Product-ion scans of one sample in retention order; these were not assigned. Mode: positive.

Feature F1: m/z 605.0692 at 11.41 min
strong (>30%): 217.018 411.046
medium (5-30%): 605.064
weak (<5%): 442.904 479.021 587.040

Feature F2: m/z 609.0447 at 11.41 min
strong (>30%): 393.035
medium (5-30%): 217.018 609.049
weak (<5%): 306.923 448.910 523.863 548.920 548.957

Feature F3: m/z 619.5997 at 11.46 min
strong (>30%): 619.600
weak (<5%): 57.041 57.076 71.089

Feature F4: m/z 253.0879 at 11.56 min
strong (>30%): 59.065 116.969 195.036
medium (5-30%): 134.979 253.090
weak (<5%): 88.939 114.953 152.989

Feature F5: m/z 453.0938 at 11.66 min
strong (>30%): 217.018 259.065
medium (5-30%): 453.092

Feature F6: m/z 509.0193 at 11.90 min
strong (>30%): 448.993
medium (5-30%): 272.975 348.876 450.979 509.019
weak (<5%): 217.021 362.884 364.899

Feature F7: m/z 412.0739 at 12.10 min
strong (>30%): 217.018 218.021
weak (<5%): 232.983 293.004

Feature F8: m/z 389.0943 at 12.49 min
strong (>30%): 116.969 195.036
medium (5-30%): 134.978 371.054
weak (<5%): 152.989 329.007

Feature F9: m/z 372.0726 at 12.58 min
strong (>30%): 116.969 195.036 196.039 330.009
medium (5-30%): 117.972 134.979 184.856 268.000 268.948 269.952 311.998 329.008 354.046 356.069
weak (<5%): 88.937 296.009 310.994 355.109

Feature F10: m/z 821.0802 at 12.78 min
strong (>30%): 239.000 393.036 433.027 609.045 626.995 627.054 803.068 821.069
medium (5-30%): 217.017 450.977
weak (<5%): 353.042 411.046 531.029 540.884 584.946 613.032 738.967 777.047

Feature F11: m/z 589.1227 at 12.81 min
strong (>30%): 201.044 395.072
weak (<5%): 140.986 219.055 377.060 393.037 393.831 394.041 469.062 506.962

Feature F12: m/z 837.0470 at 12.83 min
strong (>30%): 448.993 643.020 819.039
medium (5-30%): 393.035 837.050
weak (<5%): 272.976 467.003 582.972 603.027

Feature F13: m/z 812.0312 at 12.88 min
strong (>30%): 618.004
medium (5-30%): 441.986 812.033
weak (<5%): 515.901 531.896 575.956

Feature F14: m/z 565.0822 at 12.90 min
strong (>30%): 371.054
medium (5-30%): 195.036 310.996 329.007 565.081
weak (<5%): 116.968 268.950 295.002 353.044

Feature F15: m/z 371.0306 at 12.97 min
strong (>30%): 116.969 195.036 329.007
medium (5-30%): 268.949 310.997 353.043
weak (<5%): 134.978 159.015 184.856 192.897 295.003

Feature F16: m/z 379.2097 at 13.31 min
strong (>30%): 149.023 195.035 214.952
medium (5-30%): 101.061 149.039 236.142 249.080 257.000 258.983 261.146 379.207
weak (<5%): 55.056 55.063 113.131 127.087 194.092 196.944 319.013

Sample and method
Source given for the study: Homo sapiens/Rattus norvegicus
Study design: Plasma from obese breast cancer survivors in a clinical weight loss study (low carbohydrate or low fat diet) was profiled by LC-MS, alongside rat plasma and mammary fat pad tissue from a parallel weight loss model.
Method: QTOF positive mode
Dataset: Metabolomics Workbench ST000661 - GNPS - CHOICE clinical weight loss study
